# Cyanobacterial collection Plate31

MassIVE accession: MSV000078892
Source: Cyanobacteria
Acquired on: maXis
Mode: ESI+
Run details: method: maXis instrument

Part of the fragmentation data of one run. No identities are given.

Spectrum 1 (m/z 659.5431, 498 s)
strong (>30%): 346.2725
medium (5-30%): 592.4763 546.3252 545.3069 527.3141 504.3309 489.2473 433.1855 430.1628 416.1902 415.1676 404.2989 375.2934 351.2040 348.2673 347.2760 346.7639 338.2451 337.2542 337.1074 336.2525 334.9258 332.2504 332.1597 327.2055 324.2872 324.1777 323.1859 273.8661 267.1238 259.1751 258.2148 212.0165 202.0743 161.9412 148.9055

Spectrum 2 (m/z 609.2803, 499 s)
strong (>30%): 609.2733 325.2830
medium (5-30%): 606.3880 591.2679 577.2557 570.8636 562.2515 560.2239 550.2546 549.2553 532.2254 531.2366 523.2518 515.2465 505.2534 504.2540 490.2449 486.1986 485.2438 476.2128 444.2396 436.2773 420.2401 408.2424 398.2712 385.1940 345.9530 333.1037 325.2072 324.2954 314.2116 306.2803 282.2825 281.1768 244.1143 226.9755

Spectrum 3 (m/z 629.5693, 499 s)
strong (>30%): 346.2723
medium (5-30%): 424.9105 348.2846 347.2741 346.4018 325.2154
weak (<5%): 627.3806 583.3372 565.2947 451.3200 444.3959 415.2085 349.2842 349.2059 348.1888 348.1479 346.3418 345.7347 345.2870 343.3630 343.1823 319.2340 303.2422 258.1031 237.0975 233.1882 229.1184 225.1651 223.1687 214.1053 201.1335 196.1268 186.0909 174.1450 164.0630 153.0604

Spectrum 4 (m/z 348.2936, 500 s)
strong (>30%): 346.2708
medium (5-30%): 335.1337 313.0204 306.2759 295.3338 282.2258 245.7746 232.1924 219.1749 161.0284 93.0674
weak (<5%): 345.9198 318.1327 307.2584 307.1258 303.2215 292.1513 286.1874 278.1449 268.2503 264.3239 255.1795 252.9525 216.0347 214.0210 187.1485 179.8509 163.1441 132.1046 119.9972 105.0275 102.9210 85.1009

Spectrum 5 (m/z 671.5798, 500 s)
strong (>30%): 348.2888 346.2721
medium (5-30%): 349.2924 347.2748
weak (<5%): 669.5719 574.3498 572.2673 414.2723 413.1712 396.1492 349.4146 349.2347 349.1287 347.2240 346.1234 336.2386 334.1944 309.1909 274.9016 265.0557 264.9326 254.2076 251.9628 251.8869 233.0120 225.1144 217.1183 215.1667 206.0262 195.9847 190.9412 178.0830 169.0975 164.0325 163.0577 87.0823

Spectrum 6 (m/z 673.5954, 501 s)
strong (>30%): 349.2923 348.2875
medium (5-30%): 350.2946 347.2670 346.2712
weak (<5%): 492.0613 473.3346 471.1634 389.3173 388.2147 369.2112 365.2942 359.1543 355.2574 351.2616 351.2289 350.0438 349.2102 338.1749 336.2448 318.2456 317.3728 279.1609 274.2217 273.1779 263.9352 259.0980 231.0470 192.7823 178.0880 142.0904 135.9219 133.0875 94.9021 93.8657 86.9819

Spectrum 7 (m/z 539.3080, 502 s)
strong (>30%): 537.4112 537.2866 535.9779 535.3278 529.6514 498.5057 473.1218 471.2412 465.2598 462.2892 442.2119 437.2082 427.2003 422.3513 413.2432 381.8726 359.8410 355.8053 348.2922 317.1991 296.2745 289.1040 278.9615 244.1388 235.1399 229.1207 219.0607 217.0505 173.0213 166.0520 158.0692 147.0750 133.0645

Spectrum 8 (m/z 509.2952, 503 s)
strong (>30%): 506.3530 473.2916 470.3304 435.1967 413.2576 413.1869 400.2791 398.1738 397.1686 372.1773 369.1808 344.1560 320.2087 316.1900 315.1751 312.1474 301.1350 278.0715 266.0667 246.0895 237.0422 235.1340 234.0488 218.0781 215.0760 191.0647 169.0974 168.0947 143.0410 137.0962 135.1134 100.8697

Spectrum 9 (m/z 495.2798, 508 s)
strong (>30%): 495.2730
weak (<5%): 493.5078 493.3298 492.9509 492.2000 486.8192 463.7426 457.0468 429.3099 414.2568 395.9716 384.1330 383.2598 383.1416 343.2219 299.1953 287.9320 284.0228 266.1200 242.2844 234.0504 233.0640 228.1462 213.1633 203.0663 202.0947 201.0534 179.1020 173.0283 158.0589 157.0605 157.0256 156.1437 147.0804 145.0229 140.1451

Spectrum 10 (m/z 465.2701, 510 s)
strong (>30%): 462.3185 461.2247 447.3574 446.3573 445.3736 423.3544 423.1595 421.3023 406.7958 404.3109 398.1914 395.2897 391.2744 374.6849 371.0494 354.3468 354.1445 332.3121 331.2680 329.2390 323.3433 322.8532 319.3084 299.0659 267.2210 262.2117 225.0007 220.1266 214.2537 192.9483 185.0145 180.1845 172.1180 161.1141 156.1373 142.0858

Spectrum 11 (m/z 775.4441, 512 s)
strong (>30%): 399.2105
medium (5-30%): 401.2072 400.2101
weak (<5%): 772.2729 771.5125 710.4301 603.1941 502.3376 494.5533 490.2075 479.1183 414.1812 399.1436 387.2965 384.1812 362.9197 351.2241 348.7779 337.2413 307.0406 299.2890 292.9090 288.9171 265.1613 250.2428 245.0677 244.0864 243.2558 216.9150 210.0930 193.8194 179.1248 163.0798 156.1368 152.9883 151.0693

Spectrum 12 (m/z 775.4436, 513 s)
strong (>30%): 399.2106
medium (5-30%): 401.2060 400.2134
weak (<5%): 507.2071 458.2356 402.2128 402.0972 399.1431 399.0364 398.2008 397.2693 386.0522 384.1931 351.2276 336.9016 319.0762 300.1318 276.0102 243.0715 232.0610 182.0534 179.1025 157.1357 156.1394 153.1582 124.0949

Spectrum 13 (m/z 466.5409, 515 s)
strong (>30%): 466.5353
medium (5-30%): 464.3755 464.2469 450.3600 423.2926 423.1657 421.3376 420.1987 410.3315 401.2390 400.2032 399.8887 399.2099 393.7043 383.2476 380.9786 358.1254 339.3361 334.1283 324.2921 297.2688 264.1940 243.9293 242.2890 241.1194 229.1632 229.0789 188.8018 184.2220 182.0834 181.0992 167.0769 153.0675 149.0900 147.1219 137.0729

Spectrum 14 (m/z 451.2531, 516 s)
strong (>30%): 445.1596 439.4337 430.3776 413.2617 392.1976 382.1842 337.0161 332.2542 315.2990 251.1419 213.7618 192.9373 185.0145 180.1178 176.9612 175.1470 170.0927 168.1412 157.0228

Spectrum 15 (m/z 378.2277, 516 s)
strong (>30%): 378.2236 182.0956
medium (5-30%): 375.2400 362.1877 329.2572 316.6858 303.2351 288.1678 258.1281 245.1976 197.1188 196.1095 181.0857 180.0857 178.0776 156.1382 135.1134 127.0504 118.0668 106.0866 105.0698 100.9538 68.0115
weak (<5%): 376.4399 376.3048 376.2037 375.3171 375.2794 315.7444 300.1729 259.1143 251.1797 173.1379 158.9590 143.0887 103.0522

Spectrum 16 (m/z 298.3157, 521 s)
strong (>30%): 228.2322
medium (5-30%): 296.2566 278.2453 257.2442 229.2311 144.1447 142.0856 116.1053 95.0834
weak (<5%): 295.0034 291.7004 279.2487 278.1677 263.7044 258.2612 257.2161 252.7513 226.2220 223.1715 221.0139 211.1409 187.1744 186.1873 172.1733 158.1560 142.1205 140.1439 137.1048 136.1670 129.1172 111.1214 104.9860 92.0214 84.9682 78.0466

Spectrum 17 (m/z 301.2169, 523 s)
strong (>30%): 299.3127 258.2487
medium (5-30%): 299.1070 298.3195 289.3506 275.2620 261.2484 260.1141 259.2518 258.0730 257.2437 242.1337 241.2469 240.2403 239.2302 229.2337 228.2310 201.1868 189.1982 186.8431 164.1568 153.1165 151.1478 141.1594 139.1472 138.1629 138.1396 137.1355 135.0969 133.0046 117.0932 116.1089 110.1052 109.1003 97.0976 96.0844

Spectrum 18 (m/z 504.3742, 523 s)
strong (>30%): 502.3466 501.3781 501.3372 466.3368 437.1837 432.2812 431.2710 418.3315 409.2863 331.1694 318.2405 290.2417 247.1516 238.2412 209.1141 166.1261 164.0829 150.0804 135.0506 119.0916
medium (5-30%): 502.2921 489.3360 433.2673 363.2425 349.4329 323.1314 320.2472 308.2000 281.1926 275.2703 207.1411 195.0972 176.1198 165.8646 165.0761 164.0650

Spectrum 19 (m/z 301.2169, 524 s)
strong (>30%): 258.2493 257.2457
medium (5-30%): 299.3141 298.3167 277.2654 276.2600 275.2567 259.2869 259.2532 255.1535 250.1458 240.2414 239.2350 206.1029 188.1760 187.1454 185.1550 180.1816 173.1549 166.1712 165.1607 163.1285 158.8233 154.8752 152.1504 123.1194 113.1304 110.1005 109.8772 101.0636 97.1056 97.0624 96.0923 81.8712 80.9178 54.0059

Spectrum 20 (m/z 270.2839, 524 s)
strong (>30%): 270.2808
medium (5-30%): 256.8443 252.8981 206.9122 163.1412 157.9791 151.1137 144.1451 142.8814
weak (<5%): 234.1308 171.8960 149.1288 133.0989

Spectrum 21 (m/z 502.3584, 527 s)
strong (>30%): 500.3553 499.9994 499.3548 499.2565 486.3560 472.0793 470.3167 458.3007 443.1704 441.2871 437.1910 424.8086 421.1452 396.3620 389.8119 373.2140 357.8275 320.2687 318.3372 306.2466 297.1450 294.9397 274.1687 263.1854 259.2900 228.9612 219.1023 208.1019 206.1170 191.1579 190.1220 179.0958 165.1248 137.1310 110.0253 105.0721

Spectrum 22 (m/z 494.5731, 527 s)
strong (>30%): 492.5576 492.3356 491.7518 491.3861 487.3616 484.8253 433.3089 430.3684 419.1911 418.3440 398.1391 391.7318 386.2131 385.2867 383.1684 354.9720 336.2559 321.1883 318.2418 317.2024 245.1833 242.2799 238.1277 227.1039 223.1502 217.0473 205.0954 165.1401 146.1182 137.0960 123.0818

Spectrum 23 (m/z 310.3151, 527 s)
strong (>30%): 310.3112 228.2329
medium (5-30%): 294.2228 293.1821 286.9555 279.2172 271.1028 243.2035 237.0847 229.2372 213.0228 195.1770 191.1772 180.9865 155.8649 154.9692 145.0904 145.0304 139.1051 123.0354 64.9238

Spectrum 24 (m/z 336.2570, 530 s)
strong (>30%): 336.2520
medium (5-30%): 334.2788 331.2103 322.8391 303.2283 294.2359 285.7338 235.1364 210.1256 180.9789 156.1014 136.1310 133.0992 109.0985 97.1018
weak (<5%): 334.3449 317.3025 302.7433 295.1921 294.7218 288.2489 284.1380 273.2278 263.2314 257.2501 251.2177 210.2208 113.8514 104.0896

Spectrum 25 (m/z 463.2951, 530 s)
strong (>30%): 461.4302 461.3714 461.2507 460.2676 439.8554 432.7758 391.2293 389.2748 355.2167 352.2884 351.2891 339.8134 331.2139 313.2081 303.2526 298.2594 296.2716 295.1950 293.2204 247.1524 242.2986 236.9413 224.1777 189.0920 158.9590 135.0485 107.9644

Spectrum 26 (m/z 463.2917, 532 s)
strong (>30%): 461.3088 461.1727 460.7838 460.3890 447.2986 416.1976 397.2938 386.9724 376.2538 351.2912 351.2324 339.2149 327.2317 319.1479 313.2062 298.2709 288.1841 277.7261 271.1651 255.2106 242.2981 208.1220 207.1012 193.1240 178.1224 174.1446 139.9585 135.1016 109.0609 97.0977 82.0604

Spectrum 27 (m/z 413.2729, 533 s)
strong (>30%): 411.2846 410.3276 410.2401 378.1159 355.0613 354.2292 351.2859 339.1884 336.2501 327.2266 304.2987 303.2650 301.2105 301.1544 301.1165 272.1518 254.2063 251.2953 215.1802 181.1575 178.8159 177.1034 172.0051 171.1084 166.1284 154.1128 150.8248 120.0882 62.0425

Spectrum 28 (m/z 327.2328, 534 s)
strong (>30%): 325.3925 324.3268 324.2974 321.2200 313.2093 308.2522 307.2850 303.1336 285.2955 284.2711 279.1171 266.2613 265.2512 259.7514 247.2409 241.2487 228.2357 227.1096 213.2056 199.1758 191.1852 181.1630 173.0614 162.2017 158.1115 148.0805 139.1166 139.0392 135.1199 131.0789 107.0871 99.0310 97.1034 94.0758 58.9164 55.9318

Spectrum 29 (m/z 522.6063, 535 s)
strong (>30%): 520.6066 520.4523 520.2456 519.4266 518.3568 507.3910 491.2042 455.1442 452.2701 440.2754 438.9860 433.2670 429.3157 406.6701 391.2273 382.2569 381.2381 321.1808 319.2328 303.2237 301.2135 299.0758 271.3078 270.3133 260.8688 239.1728 211.1387 209.2315 195.9477 191.1137 159.0086 157.0995 156.1406 149.0678 141.0907 119.0785

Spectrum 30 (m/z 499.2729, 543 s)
strong (>30%): 338.1603 337.1566
medium (5-30%): 496.5742 496.3081 495.4953 476.2900 463.1133 457.1367 428.2185 425.2830 419.2426 362.9115 360.1769 357.2693 339.1586 332.2522 323.1408 319.7869 316.2308 312.0332 297.2812 271.3148 261.2155 245.9883 244.2932 226.9421 219.1864 219.0980 212.0008 182.8972 173.1029 172.1119 165.1319 157.0643 150.1019 105.0749

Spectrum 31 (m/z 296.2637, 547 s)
strong (>30%): 278.2512 275.2535 258.1531 257.2440 249.0605 240.9025 239.2404 226.9530 223.1714 221.0825 212.9499 198.1855 197.1977 187.1668 182.1418 181.9621 180.1865 180.0797 179.1834 170.1170 170.0687 163.1484 158.9659 149.1018 148.9997 142.0849 135.8264 95.0822 93.0730 91.0524

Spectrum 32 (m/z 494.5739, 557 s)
strong (>30%): 455.1276 288.9235 226.9423
medium (5-30%): 492.6803 492.5417 491.3074 474.3881 457.1219 455.1968 430.6750 429.1482 411.1508 380.7966 357.1511 352.1010 326.6659 315.2425 312.2250 299.3179 296.2578 294.9200 282.8010 235.1036 222.0966 218.0812 201.1560 196.9750 181.9172 175.1049 172.1129 162.9738 158.9590 156.1412 137.0148 116.0535 106.0047

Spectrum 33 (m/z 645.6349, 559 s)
strong (>30%): 336.2493 335.3101 334.3078
medium (5-30%): 642.3544 493.3360 440.8594 392.2468 376.3221 373.9091 367.2265 365.2661 362.2939 356.2658 349.2051 345.7845 337.2521 336.3699 335.2083 334.2361 333.7960 333.2471 332.2841 331.8970 320.2250 318.2260 309.2083 307.1589 288.1460 285.1572 261.1448 260.8812 253.1220 226.9592 177.0953 165.1217 163.8659

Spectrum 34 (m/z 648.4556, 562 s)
strong (>30%): 646.2242 645.3846 631.4806 625.5083 614.3640 601.4002 600.2831 598.8893 598.6312 587.8603 576.3651 476.2724 475.2827 444.8587 392.2622 363.9509 362.9316 350.8990 336.2410 335.3172 331.2226 330.8822 324.0181 321.8615 310.2672 308.2513 290.1695 266.1816 262.8842 217.1227 211.1062 182.1093 182.0825 159.1211 151.0396 47.8999

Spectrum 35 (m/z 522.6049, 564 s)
strong (>30%): 520.5731 520.3020 519.3227 502.4190 486.6898 484.2035 462.9610 438.3090 437.4036 437.3238 423.1982 423.1122 395.3564 391.7793 390.9170 388.7715 383.3010 382.7869 375.3511 331.1806 321.8772 281.1962 268.1552 252.8696 245.1130 244.0776 243.0763 227.0290 214.1515 205.2494 181.9544 171.1270 149.9612 139.0770 137.0914 120.0863

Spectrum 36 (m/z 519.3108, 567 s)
strong (>30%): 519.3107 517.5258 517.4554 517.3502 504.4858 504.3561 499.8297 497.5143 483.3229 478.3392 478.0258 477.2733 452.3272 452.2024 445.3345 441.3786 425.7726 424.6686 405.9561 383.3394 377.2268 375.7478 367.3123 367.2284 351.7281 336.2518 334.2258 318.2155 270.3098 245.1469 242.1615 239.1666 235.8816 175.9534 146.9830 112.1163

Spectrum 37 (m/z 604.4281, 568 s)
strong (>30%): 600.0941 586.9160 532.0939 531.4258 473.2941 440.1956 439.1398 431.2771 405.8593 397.2571 392.1880 389.1198 370.2396 365.2398 355.2338 354.2196 350.2587 329.2341 322.3514 314.9160 308.2693 296.2564 255.1380 252.1510 239.1510 238.1517 237.1117 226.9594 223.1536 210.9997 208.1330 198.1377 184.8921 182.0694 179.1460 152.1401

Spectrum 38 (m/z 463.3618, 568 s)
strong (>30%): 461.3792 461.3091 460.2819 446.2963 443.2239 424.2663 420.1968 389.3240 388.3115 364.2744 362.9233 362.3208 361.7414 335.2340 319.2318 318.2428 294.2456 289.1538 243.9328 242.2834 235.0903 219.0943 195.1738 172.1199 170.0660 138.0902 116.0573

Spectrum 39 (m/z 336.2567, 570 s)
strong (>30%): 334.3048 330.7744 325.2990 318.2403 316.9077 296.3285 296.2429 293.1646 274.3199 273.1542 266.1378 258.7418 257.0543 235.1240 231.1765 221.1476 206.2481 186.8646 172.9749 142.1161 125.1279 122.0548 100.9954 86.9278
medium (5-30%): 102.0901

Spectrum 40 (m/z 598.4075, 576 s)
strong (>30%): 596.4781 596.4140 595.9243 592.2617 587.8865 587.4056 556.8311 540.8762 533.3718 532.3917 511.2630 501.3128 471.2146 462.2585 457.2742 443.9708 430.9030 427.7792 414.8909 391.2630 380.7877 360.2370 354.2410 339.1852 336.2338 318.2345 312.3225 221.1567 219.0161 213.1593 201.0707 182.0737 131.0836 121.1113 107.9827 103.0580
